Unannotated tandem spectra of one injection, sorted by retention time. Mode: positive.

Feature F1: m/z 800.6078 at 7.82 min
104.076 | 1076
105.080 | 116
132.074 | 1117
133.080 | 119
175.126 | 77
184.869 | 67
320.850 | 87
334.232 | 71
396.301 | 71
472.357 | 81
544.364 | 112
800.606 | 9999

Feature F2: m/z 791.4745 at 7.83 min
121.072 | 91
133.073 | 76
135.090 | 78
161.107 | 74
185.022 | 77
243.067 | 184
333.232 | 244
334.236 | 90
495.290 | 102
515.259 | 1029
516.261 | 264
517.274 | 3510
518.277 | 1132
519.281 | 254
791.474 | 9999

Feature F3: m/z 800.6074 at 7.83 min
104.075 | 1947
105.078 | 82
132.075 | 611
178.082 | 131
184.867 | 82
226.934 | 118
242.825 | 72
446.707 | 125
455.193 | 65
472.366 | 157
544.363 | 242
562.371 | 75
738.493 | 65
800.609 | 9999

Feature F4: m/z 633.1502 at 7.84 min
132.960 | 416
158.944 | 373
179.121 | 486
184.867 | 989
193.134 | 427
226.864 | 405
226.934 | 362
299.043 | 389
368.131 | 373
433.171 | 405
598.412 | 438
598.886 | 486
633.150 | 9999

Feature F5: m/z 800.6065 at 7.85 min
72.993 | 92
86.063 | 73
104.076 | 2106
105.079 | 113
131.058 | 72
132.076 | 754
133.074 | 99
161.108 | 68
178.084 | 313
184.866 | 96
200.929 | 88
226.933 | 130
284.801 | 141
404.743 | 70
465.704 | 66
472.361 | 158
490.376 | 95
757.606 | 74
800.608 | 9999

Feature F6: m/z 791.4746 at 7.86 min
133.073 | 162
184.057 | 176
320.850 | 159
495.283 | 159
515.261 | 635
516.267 | 169
517.275 | 3034
518.278 | 1124
519.280 | 340
737.505 | 157
788.587 | 200
789.466 | 319
791.475 | 9999

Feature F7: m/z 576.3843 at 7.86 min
86.072 | 232
184.867 | 559
346.774 | 529
394.805 | 226
414.764 | 265
437.192 | 278
539.297 | 235
576.384 | 9999

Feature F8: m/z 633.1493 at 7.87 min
157.077 | 475
200.939 | 407
242.834 | 573
294.853 | 431
346.779 | 475
347.777 | 511
355.063 | 419
357.049 | 425
362.841 | 511
586.462 | 431
589.445 | 407
633.151 | 9999

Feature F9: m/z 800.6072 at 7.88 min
104.076 | 1937
105.080 | 89
132.075 | 871
133.078 | 113
162.882 | 67
178.088 | 198
184.048 | 104
184.870 | 110
284.799 | 120
285.799 | 67
286.797 | 65
346.783 | 85
446.711 | 109
472.367 | 124
473.386 | 66
544.379 | 97
545.353 | 85
739.503 | 89
798.205 | 65
800.608 | 9999

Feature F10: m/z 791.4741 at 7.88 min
184.866 | 575
217.176 | 305
226.934 | 471
336.913 | 396
412.749 | 388
504.675 | 318
515.255 | 1106
516.275 | 410
517.271 | 3881
518.277 | 492
789.595 | 296
791.475 | 9999

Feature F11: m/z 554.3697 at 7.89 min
90.942 | 390
158.938 | 541
184.867 | 1018
190.881 | 442
216.907 | 587
217.064 | 518
223.050 | 651
280.884 | 454
285.797 | 483
337.146 | 442
344.788 | 605
550.630 | 471
551.633 | 5468
552.638 | 1163
554.371 | 9999

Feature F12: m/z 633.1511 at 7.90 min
105.012 | 544
155.066 | 536
158.937 | 1324
184.868 | 1284
185.872 | 575
226.936 | 669
346.778 | 701
347.790 | 544
359.013 | 654
362.852 | 638
631.447 | 922
633.151 | 9999

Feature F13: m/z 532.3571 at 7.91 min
158.937 | 474
184.868 | 1316
200.933 | 578
226.937 | 644
262.235 | 479
284.798 | 369
320.853 | 407
347.776 | 584
425.046 | 369
530.799 | 391
532.356 | 9999

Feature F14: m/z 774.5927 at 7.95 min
104.076 | 2043
132.075 | 1629
133.073 | 321
147.091 | 305
149.072 | 292
161.111 | 508
184.053 | 492
200.930 | 581
259.185 | 353
310.819 | 333
322.305 | 353
333.229 | 760
334.235 | 329
355.058 | 374
472.351 | 414
774.593 | 9999

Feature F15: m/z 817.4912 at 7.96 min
119.057 | 59
185.020 | 62
243.067 | 229
284.805 | 72
355.061 | 79
359.248 | 69
515.259 | 1545
516.261 | 411
517.261 | 70
543.291 | 1111
544.293 | 370
545.302 | 74
817.490 | 9999

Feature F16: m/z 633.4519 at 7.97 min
93.038 | 1638
105.038 | 1649
117.040 | 1510
119.057 | 2324
121.072 | 1214
129.031 | 1673
131.059 | 1831
133.074 | 3464
145.075 | 3059
147.091 | 1416
149.107 | 1396
155.047 | 1983
159.092 | 1969
161.071 | 1338
161.109 | 3554
169.078 | 2241
171.094 | 2019
173.109 | 1490
175.125 | 2132
183.096 | 1254
185.110 | 1343
187.127 | 1481
201.144 | 2280
213.143 | 1476
215.161 | 1372
229.178 | 2103
239.160 | 2033
241.174 | 1485
267.196 | 2398
285.208 | 2458
331.216 | 3498
332.219 | 1273
359.251 | 2912
361.266 | 1234
615.436 | 1654
633.450 | 9999

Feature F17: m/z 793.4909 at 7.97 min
107.053 | 347
117.041 | 541
119.054 | 594
131.058 | 1058
133.073 | 867
135.089 | 640
143.058 | 358
145.075 | 460
147.054 | 341
147.091 | 712
149.106 | 570
155.045 | 480
159.094 | 908
161.111 | 604
169.077 | 393
171.094 | 432
173.107 | 640
183.097 | 419
185.110 | 759
187.127 | 508
199.128 | 364
201.143 | 670
239.162 | 498
241.178 | 447
267.193 | 892
285.210 | 1248
331.216 | 2912
332.225 | 598
359.250 | 1916
493.270 | 644
517.272 | 2176
518.271 | 644
633.448 | 879
634.450 | 334
791.470 | 574
793.489 | 9999

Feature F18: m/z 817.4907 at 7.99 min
243.068 | 216
515.259 | 1761
516.261 | 547
517.264 | 88
543.291 | 1337
544.295 | 454
545.298 | 97
817.490 | 9999

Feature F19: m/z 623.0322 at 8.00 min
269.923 | 379
289.932 | 473
290.914 | 405
331.942 | 798
351.950 | 758
353.944 | 460
393.964 | 1552
413.970 | 1128
415.966 | 982
455.983 | 1503
457.975 | 561
475.990 | 1680
477.984 | 3361
478.981 | 442
540.004 | 7627
541.007 | 776
558.015 | 2338
623.032 | 9999

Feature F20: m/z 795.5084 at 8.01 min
91.021 | 1838
95.053 | 1883
105.039 | 1598
119.056 | 2717
121.072 | 2296
129.027 | 2102
131.058 | 3342
133.073 | 2218
145.075 | 2617
147.091 | 2212
149.107 | 1610
155.045 | 1805
157.077 | 2021
159.092 | 2573
161.109 | 4184
171.094 | 2746
173.110 | 3210
175.125 | 1954
183.094 | 1898
187.126 | 1717
197.111 | 1809
199.128 | 1991
201.144 | 2790
215.160 | 1606
239.162 | 1946
257.174 | 1849
267.195 | 3667
285.208 | 3498
331.216 | 9999
332.219 | 2888
359.249 | 6108
360.252 | 1601
493.274 | 1819
633.452 | 2839
634.452 | 2178
793.493 | 2934

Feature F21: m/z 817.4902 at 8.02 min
91.006 | 59
185.020 | 55
243.067 | 158
331.217 | 53
515.259 | 1720
516.262 | 544
517.266 | 130
543.291 | 1377
544.294 | 422
545.296 | 88
817.490 | 9999

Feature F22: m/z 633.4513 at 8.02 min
91.021 | 2014
93.036 | 1651
95.053 | 2973
117.041 | 1850
119.056 | 3667
121.073 | 1908
129.026 | 1719
129.041 | 1521
131.057 | 1838
133.074 | 3903
135.089 | 2225
143.062 | 1603
145.075 | 3493
147.091 | 2917
155.046 | 2824
157.077 | 1712
159.091 | 3942
161.108 | 3991
169.078 | 1612
171.095 | 2191
173.110 | 2517
183.094 | 1539
185.111 | 2304
187.127 | 2389
197.112 | 1753
199.127 | 2341
201.143 | 3120
211.128 | 1863
215.161 | 1651
257.173 | 2237
267.196 | 4555
285.207 | 3383
331.216 | 5776
359.246 | 4978
541.397 | 1908
633.451 | 9999

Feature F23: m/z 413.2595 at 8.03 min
170.982 | 990
171.984 | 163
188.994 | 3217
190.003 | 232
207.005 | 162
301.128 | 5561
302.129 | 561
303.136 | 171
413.259 | 9999

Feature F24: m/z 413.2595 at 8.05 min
119.058 | 371
170.985 | 1047
184.870 | 340
188.994 | 2499
301.126 | 6201
302.129 | 765
413.259 | 9999

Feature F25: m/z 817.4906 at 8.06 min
133.078 | 57
145.028 | 54
167.033 | 51
184.863 | 52
200.932 | 73
203.038 | 73
239.078 | 75
243.067 | 224
244.068 | 52
284.806 | 83
285.801 | 75
299.053 | 81
300.048 | 60
355.062 | 175
493.277 | 56
515.259 | 1839
516.262 | 638
517.262 | 90
543.289 | 1511
544.292 | 395
545.295 | 159
763.512 | 287
817.490 | 9999

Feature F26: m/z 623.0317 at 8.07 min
289.930 | 387
331.941 | 916
351.949 | 559
353.947 | 384
393.962 | 1647
413.972 | 1052
415.966 | 833
455.982 | 1418
457.977 | 450
475.988 | 1829
477.986 | 2689
540.002 | 8233
541.004 | 638
558.015 | 2599
623.032 | 9999

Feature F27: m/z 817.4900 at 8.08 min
84.994 | 72
95.054 | 74
103.009 | 65
127.010 | 79
129.042 | 89
184.867 | 191
185.021 | 70
201.146 | 70
204.038 | 68
221.065 | 73
225.026 | 65
239.076 | 70
242.834 | 65
243.067 | 365
284.801 | 167
313.259 | 78
355.059 | 140
356.060 | 139
360.254 | 88
413.278 | 127
515.259 | 1567
516.256 | 572
517.261 | 250
518.273 | 104
543.289 | 1305
544.295 | 471
545.296 | 228
656.432 | 84
763.511 | 308
814.619 | 76
817.488 | 9999

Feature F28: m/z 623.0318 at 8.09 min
289.929 | 403
291.927 | 403
329.948 | 366
331.944 | 1073
349.955 | 382
351.948 | 610
393.962 | 1780
395.961 | 380
413.969 | 1256
415.966 | 1140
455.982 | 1501
457.978 | 606
475.990 | 1865
477.984 | 3184
478.980 | 394
540.004 | 8340
541.005 | 932
558.016 | 2707
623.032 | 9999

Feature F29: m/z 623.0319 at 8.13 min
269.921 | 414
289.929 | 568
290.913 | 410
291.925 | 409
329.945 | 384
331.942 | 924
351.950 | 701
353.945 | 369
373.955 | 459
393.964 | 1935
413.970 | 1184
415.966 | 924
455.982 | 1866
457.980 | 650
475.988 | 2117
477.984 | 3495
540.004 | 8385
541.009 | 941
558.014 | 2826
623.032 | 9999

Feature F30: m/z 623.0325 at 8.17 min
269.920 | 375
289.929 | 506
291.925 | 436
331.943 | 866
351.954 | 453
353.947 | 577
393.964 | 1874
395.958 | 391
413.971 | 1079
415.966 | 1156
455.982 | 1807
457.977 | 486
475.989 | 1715
477.983 | 2797
540.004 | 8615
541.006 | 876
558.015 | 2764
623.032 | 9999

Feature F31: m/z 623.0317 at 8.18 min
289.929 | 566
331.943 | 762
333.938 | 383
351.950 | 819
393.963 | 1642
395.958 | 398
413.970 | 1078
415.965 | 1196
455.984 | 1448
457.979 | 553
475.990 | 1259
477.984 | 2927
540.004 | 7653
541.004 | 810
558.013 | 2896
623.032 | 9999

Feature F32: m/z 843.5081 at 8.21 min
184.870 | 490
446.701 | 710
515.253 | 1412
517.268 | 804
546.645 | 659
569.311 | 1244
843.504 | 9999

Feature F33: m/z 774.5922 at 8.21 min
104.076 | 1816
121.073 | 145
128.086 | 117
132.074 | 1072
133.072 | 117
140.046 | 120
171.092 | 147
184.866 | 273
259.188 | 210
284.799 | 242
335.249 | 292
336.914 | 148
446.712 | 178
447.717 | 133
518.342 | 182
611.475 | 138
772.521 | 237
773.028 | 115
774.592 | 9999

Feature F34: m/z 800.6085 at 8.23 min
104.076 | 2311
105.079 | 184
121.071 | 50
132.074 | 1157
133.077 | 78
178.084 | 73
179.091 | 52
226.937 | 55
284.810 | 75
285.208 | 83
333.230 | 124
334.240 | 65
359.247 | 72
472.359 | 155
473.354 | 66
519.282 | 117
520.287 | 54
544.362 | 133
738.493 | 87
796.512 | 142
797.510 | 719
798.527 | 180
800.607 | 9999

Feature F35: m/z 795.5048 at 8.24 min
91.021 | 91
104.076 | 1009
129.042 | 114
131.059 | 87
132.074 | 493
149.109 | 125
159.094 | 114
161.108 | 114
162.053 | 188
162.114 | 93
171.093 | 90
177.108 | 112
178.084 | 208
184.049 | 144
184.874 | 90
217.102 | 101
239.161 | 145
333.230 | 500
335.253 | 98
481.256 | 93
495.314 | 180
517.275 | 1732
518.273 | 812
519.290 | 870
520.297 | 269
521.296 | 91
544.359 | 216
562.371 | 85
737.497 | 379
738.503 | 141
793.544 | 193
795.505 | 9999

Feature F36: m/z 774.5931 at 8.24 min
86.059 | 110
104.076 | 1367
105.043 | 108
123.050 | 129
132.075 | 771
133.075 | 132
173.111 | 153
178.085 | 223
184.869 | 241
200.934 | 155
261.205 | 162
284.804 | 269
333.238 | 131
335.251 | 196
336.917 | 101
446.708 | 122
476.130 | 114
490.375 | 116
518.371 | 123
519.344 | 101
609.201 | 122
611.462 | 153
772.582 | 113
774.593 | 9999

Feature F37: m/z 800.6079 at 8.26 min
104.076 | 1953
105.081 | 125
132.074 | 814
133.077 | 67
178.087 | 157
184.864 | 57
226.935 | 52
284.800 | 83
346.773 | 59
472.359 | 162
544.357 | 69
545.369 | 74
738.499 | 73
797.514 | 105
800.607 | 9999

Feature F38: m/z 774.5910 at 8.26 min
80.915 | 133
104.075 | 1627
105.082 | 235
107.937 | 168
132.077 | 666
158.941 | 191
184.867 | 462
200.927 | 131
284.802 | 502
327.222 | 170
340.766 | 122
342.768 | 153
346.782 | 232
437.193 | 131
446.707 | 135
472.361 | 175
473.357 | 120
597.489 | 148
772.533 | 208
772.584 | 137
773.026 | 193
774.592 | 9999

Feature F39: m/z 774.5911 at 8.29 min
86.063 | 142
104.076 | 1218
105.078 | 177
121.071 | 172
132.074 | 485
178.085 | 216
184.049 | 161
184.874 | 140
200.931 | 126
284.796 | 353
285.207 | 124
342.772 | 126
344.708 | 252
346.783 | 170
437.184 | 133
446.700 | 182
620.585 | 133
633.146 | 152
658.795 | 119
774.589 | 9999

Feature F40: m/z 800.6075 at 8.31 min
86.066 | 55
104.076 | 1794
105.080 | 65
132.075 | 846
178.085 | 202
184.864 | 59
284.800 | 70
472.356 | 57
490.373 | 86
544.364 | 92
800.607 | 9999

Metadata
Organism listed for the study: Rivulariaceae
Instrument: maXis
Study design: Extracts and solid-phase extraction (SPE) fractions of cyanobacteria (Rivulariaceae) were analysed by LC-MS/MS for molecular networking. The runs include crude extracts, SPE fractions, methanol blanks and QC samples; no treatment comparison is designed.
Method: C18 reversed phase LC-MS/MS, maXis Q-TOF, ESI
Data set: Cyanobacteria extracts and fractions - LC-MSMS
